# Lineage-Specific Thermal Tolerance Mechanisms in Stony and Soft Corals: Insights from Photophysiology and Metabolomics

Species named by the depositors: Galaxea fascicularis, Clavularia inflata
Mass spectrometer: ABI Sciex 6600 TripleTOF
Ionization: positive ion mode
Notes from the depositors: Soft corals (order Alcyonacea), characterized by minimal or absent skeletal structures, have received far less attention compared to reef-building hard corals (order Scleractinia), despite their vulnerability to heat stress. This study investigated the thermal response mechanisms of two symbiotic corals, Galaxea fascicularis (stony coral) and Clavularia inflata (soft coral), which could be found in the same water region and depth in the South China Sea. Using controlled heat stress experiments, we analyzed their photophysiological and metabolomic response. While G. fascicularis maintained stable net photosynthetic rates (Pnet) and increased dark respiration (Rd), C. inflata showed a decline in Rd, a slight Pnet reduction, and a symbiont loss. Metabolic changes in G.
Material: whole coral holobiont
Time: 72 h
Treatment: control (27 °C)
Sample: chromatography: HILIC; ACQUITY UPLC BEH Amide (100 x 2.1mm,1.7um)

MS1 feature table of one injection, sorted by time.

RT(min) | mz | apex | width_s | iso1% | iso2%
6.38 | 174.103 | 1.1e6 | 130 | - | -
6.39 | 282.118 | 3.9e6 | 3 | - | -
6.39 | 148.097 | 2.6e6 | 48 | - | -
6.39 | 248.095 | 2.4e6 | 5 | - | -
6.39 | 147.076 | 1.6e6 | 14 | - | -
6.39 | 192.108 | 1.5e6 | 35 | - | -
6.39 | 208.064 | 1.3e6 | 3 | - | -
6.40 | 262.128 | 4.8e6 | 3 | - | -
6.40 | 187.071 | 2.4e6 | 5 | - | -
6.41 | 276.144 | 1.3e7 | 3 | 12 | -
6.41 | 112.062 | 4.5e6 | 7 | - | -
6.41 | 84.056 | 3.9e6 | 11 | - | -
6.41 | 270.156 | 3.4e6 | 5 | - | -
6.41 | 189.124 | 1.5e6 | 5 | - | -
6.41 | 198.053 | 1.3e6 | 22 | - | -
6.41 | 223.108 | 1.1e6 | 3 | - | -
6.41 | 154.061 | 1.0e6 | 119 | - | -
6.41 | 192.141 | 1.0e6 | 13 | - | -
6.43 | 99.055 | 5.9e6 | 13 | - | -
6.43 | 171.076 | 5.6e6 | 40 | - | -
6.43 | 110.071 | 5.0e6 | 5 | - | -
6.43 | 174.113 | 3.9e6 | 54 | - | -
6.43 | 149.082 | 2.6e6 | 124 | - | -
6.43 | 82.065 | 2.2e6 | 9 | - | -
6.43 | 175.098 | 1.7e6 | 124 | - | -
6.43 | 242.114 | 1.6e6 | 4 | - | -
6.43 | 187.098 | 1.4e6 | 127 | - | -
6.43 | 192.069 | 1.3e6 | 4 | - | -
6.43 | 177.088 | 1.1e6 | 100 | - | -
6.43 | 329.057 | 1.0e6 | 23 | - | -
6.44 | 126.078 | 1.1e7 | 9 | - | -
6.44 | 182.079 | 5.6e6 | 15 | - | -
6.44 | 174.124 | 5.4e6 | 31 | - | -
6.44 | 144.102 | 5.1e6 | 54 | - | -
6.44 | 158.118 | 2.8e6 | 58 | - | -
6.44 | 163.098 | 2.6e6 | 111 | - | -
6.44 | 123.067 | 1.6e6 | 21 | - | -
6.44 | 177.114 | 1.5e6 | 104 | - | -
6.44 | 154.084 | 1.2e6 | 21 | - | -
6.44 | 341.168 | 1.2e6 | 19 | - | -
6.45 | 118.086 | 7.4e6 | 7 | 6 | -
6.45 | 205.121 | 2.1e6 | 3 | - | -
6.45 | 112.087 | 1.8e6 | 131 | - | -
6.45 | 137.082 | 1.4e6 | 130 | - | -
6.45 | 289.139 | 1.2e6 | 12 | - | -
6.47 | 104.107 | 1.0e7 | 16 | - | -
6.47 | 110.071 | 5.1e6 | 3 | - | -
6.48 | 184.058 | 4.6e6 | 12 | - | -
6.48 | 203.053 | 3.4e6 | 3 | - | -
6.48 | 132.077 | 2.0e6 | 27 | - | -
6.49 | 126.078 | 9.8e6 | 5 | - | -
6.49 | 112.062 | 4.3e6 | 5 | - | -
6.49 | 200.093 | 1.3e6 | 126 | - | -
6.50 | 160.104 | 1.1e6 | 14 | - | -
6.50 | 175.119 | 9.9e5 | 6 | - | -
6.51 | 201.087 | 5.7e6 | 5 | 10 | -
6.51 | 219.109 | 1.4e6 | 6 | - | -
6.53 | 371.204 | 1.2e6 | 4 | - | -
6.55 | 665.267 | 2.6e6 | 6 | 36 | -
6.55 | 679.283 | 2.0e6 | 6 | 36 | -
6.55 | 554.235 | 1.3e6 | 18 | - | -
6.58 | 261.145 | 9.9e6 | 3 | 10 | -
6.58 | 322.150 | 6.4e6 | 5 | 15 | -
6.58 | 241.119 | 1.4e6 | 4 | - | -
6.59 | 112.062 | 4.8e6 | 5 | - | -
6.60 | 99.055 | 6.3e6 | 15 | - | -
6.60 | 110.071 | 5.3e6 | 8 | - | -
6.60 | 273.145 | 2.1e6 | 3 | - | -
6.60 | 160.105 | 1.1e6 | 25 | - | -
6.61 | 126.078 | 9.9e6 | 5 | - | -
6.61 | 268.139 | 2.8e6 | 7 | 14 | -
6.61 | 250.128 | 1.5e6 | 7 | - | -
6.61 | 189.113 | 1.0e6 | 106 | - | -
6.63 | 218.139 | 2.7e6 | 3 | - | -
6.65 | 158.092 | 4.8e6 | 11 | 7 | -
6.66 | 247.129 | 1.5e6 | 4 | - | -
6.68 | 483.061 | 2.7e6 | 4 | 13 | -
6.68 | 311.116 | 1.9e6 | 54 | - | -
6.69 | 91.050 | 1.7e6 | 26 | - | -
6.69 | 232.166 | 1.2e6 | 4 | - | -
6.70 | 112.062 | 4.8e6 | 6 | - | -
6.72 | 104.107 | 7.3e6 | 46 | - | -
6.74 | 123.055 | 1.6e6 | 98 | - | -
6.76 | 164.921 | 2.5e6 | 5 | - | -
6.77 | 100.076 | 1.1e7 | 28 | - | -
6.77 | 236.113 | 6.0e6 | 8 | 10 | -
6.77 | 128.071 | 1.9e6 | 38 | - | -
6.77 | 347.145 | 1.5e6 | 7 | - | -
6.77 | 205.082 | 1.1e6 | 8 | - | -
6.78 | 382.837 | 2.5e6 | 3 | - | -
6.78 | 480.792 | 1.8e6 | 3 | - | -
6.78 | 404.820 | 1.8e6 | 4 | - | -
6.78 | 502.771 | 1.6e6 | 3 | - | -
6.78 | 376.820 | 1.5e6 | 3 | - | -
6.78 | 378.853 | 1.0e6 | 3 | - | -
6.79 | 142.939 | 4.7e6 | 3 | - | -
6.79 | 202.997 | 2.9e6 | 5 | - | -
6.79 | 401.869 | 1.8e6 | 3 | - | -
6.79 | 218.975 | 1.6e6 | 5 | - | -
6.79 | 130.050 | 1.4e6 | 7 | - | -
6.79 | 297.897 | 1.2e6 | 3 | - | -
6.79 | 148.061 | 1.2e6 | 4 | - | -
6.79 | 281.920 | 1.1e6 | 3 | - | -
6.79 | 518.751 | 1.1e6 | 3 | - | -
6.79 | 276.964 | 1.1e6 | 3 | - | -
6.80 | 426.802 | 1.5e6 | 4 | - | -
6.80 | 445.833 | 1.1e6 | 5 | - | -
6.81 | 284.870 | 9.9e6 | 7 | - | -
6.82 | 83.061 | 8.8e6 | 84 | - | -
6.82 | 303.902 | 4.9e6 | 5 | 13 | 12
6.82 | 524.772 | 3.3e6 | 3 | - | -
6.82 | 502.788 | 2.8e6 | 3 | - | -
6.82 | 546.753 | 2.5e6 | 5 | - | -
6.82 | 764.663 | 1.9e6 | 3 | - | -
6.82 | 786.645 | 1.8e6 | 4 | - | -
6.82 | 259.937 | 1.5e6 | 3 | - | -
6.82 | 540.219 | 1.5e6 | 48 | 27 | -
6.82 | 808.625 | 1.4e6 | 4 | - | -
6.82 | 321.913 | 1.3e6 | 5 | - | -
6.82 | 344.929 | 1.2e6 | 5 | - | -
6.82 | 497.832 | 1.2e6 | 3 | - | -
6.82 | 565.783 | 1.1e6 | 4 | - | -
6.82 | 514.859 | 1.1e6 | 3 | - | -
6.83 | 82.065 | 2.8e6 | 31 | - | -
6.83 | 147.085 | 2.8e6 | 32 | - | -
6.83 | 319.880 | 1.7e6 | 5 | - | -
6.83 | 759.710 | 1.0e6 | 3 | - | -
6.85 | 209.048 | 1.4e7 | 8 | 7 | 5
6.85 | 325.884 | 2.2e6 | 10 | 15 | -
6.85 | 176.093 | 2.2e6 | 126 | - | -
6.85 | 540.734 | 1.4e6 | 5 | - | -
6.85 | 262.075 | 1.3e6 | 5 | - | -
6.85 | 389.203 | 1.2e6 | 3 | - | -
6.86 | 126.078 | 1.0e7 | 21 | - | -
6.87 | 306.852 | 2.7e6 | 11 | - | -
6.89 | 491.224 | 3.9e6 | 4 | 21 | -
6.90 | 295.129 | 6.7e6 | 3 | 16 | -
6.91 | 112.062 | 5.3e6 | 31 | - | -
6.91 | 264.090 | 4.2e6 | 3 | 15 | -
6.92 | 148.087 | 1.8e6 | 129 | - | -
6.92 | 123.067 | 1.5e6 | 113 | - | -
6.95 | 192.135 | 2.0e6 | 22 | - | -
6.99 | 99.055 | 6.6e6 | 22 | - | -
6.99 | 128.954 | 1.7e6 | 58 | - | -
7.02 | 439.142 | 9.8e6 | 3 | 15 | -
7.08 | 344.984 | 1.1e6 | 66 | - | -
7.09 | 182.079 | 6.6e6 | 12 | 6 | -
7.09 | 136.087 | 1.9e6 | 131 | - | -
7.10 | 173.082 | 1.8e6 | 136 | - | -
7.11 | 329.007 | 2.0e6 | 69 | 22 | -
7.18 | 172.087 | 1.0e6 | 133 | - | -
7.20 | 126.077 | 1.0e7 | 6 | - | -
7.21 | 185.082 | 1.4e6 | 131 | - | -
7.28 | 126.078 | 9.8e6 | 7 | - | -
7.28 | 112.062 | 4.9e6 | 7 | - | -
7.29 | 247.004 | 2.7e6 | 98 | - | -
7.29 | 414.198 | 2.7e6 | 5 | 20 | -
7.40 | 112.062 | 4.9e6 | 10 | - | -
7.41 | 192.134 | 1.1e6 | 49 | - | -
7.43 | 262.982 | 1.6e6 | 94 | - | -
7.44 | 126.078 | 9.8e6 | 7 | - | -
7.45 | 178.109 | 1.2e6 | 138 | - | -
7.53 | 247.096 | 2.0e6 | 4 | 22 | -
7.55 | 112.062 | 4.7e6 | 3 | - | -
7.58 | 126.078 | 1.0e7 | 5 | - | -
7.64 | 112.062 | 4.8e6 | 8 | - | -
7.65 | 146.081 | 1.2e7 | 22 | - | -
7.72 | 126.077 | 1.0e7 | 10 | - | -
7.85 | 83.060 | 8.1e6 | 131 | - | -
7.85 | 112.062 | 5.0e6 | 6 | - | -
7.93 | 112.062 | 4.5e6 | 3 | - | -
7.98 | 126.078 | 9.2e6 | 10 | - | -
8.00 | 166.051 | 1.3e6 | 203 | - | -
8.03 | 181.028 | 3.3e6 | 209 | - | -
8.03 | 322.990 | 1.5e6 | 114 | - | -
8.04 | 167.049 | 1.8e6 | 180 | - | -
8.04 | 404.993 | 1.3e6 | 102 | - | -
8.09 | 126.078 | 9.0e6 | 5 | - | -
8.09 | 183.061 | 1.7e6 | 179 | - | -
8.11 | 140.002 | 8.0e6 | 180 | - | -
8.11 | 112.062 | 4.8e6 | 12 | - | -
8.13 | 165.051 | 1.2e7 | 210 | - | -
8.15 | 118.086 | 6.5e6 | 158 | - | -
8.20 | 146.081 | 1.2e7 | 16 | - | -
8.26 | 126.078 | 9.4e6 | 3 | - | -
8.29 | 146.081 | 1.1e7 | 6 | - | -
8.30 | 131.129 | 1.0e6 | 173 | - | -
8.34 | 112.062 | 4.5e6 | 3 | - | -
8.35 | 442.747 | 2.0e6 | 5 | 51 | -
8.35 | 194.118 | 1.2e6 | 203 | - | -
8.39 | 146.081 | 9.8e6 | 17 | - | -
8.43 | 126.078 | 8.9e6 | 5 | - | -
8.45 | 98.975 | 2.0e6 | 179 | - | -
8.52 | 203.150 | 2.9e6 | 35 | - | -
8.59 | 126.078 | 8.4e6 | 8 | - | -
8.64 | 371.265 | 2.8e6 | 6 | 20 | -
8.68 | 221.655 | 1.4e6 | 6 | 21 | -
8.69 | 112.062 | 4.1e6 | 11 | - | -
8.70 | 124.024 | 5.6e6 | 180 | - | -
8.71 | 126.078 | 8.7e6 | 7 | - | -
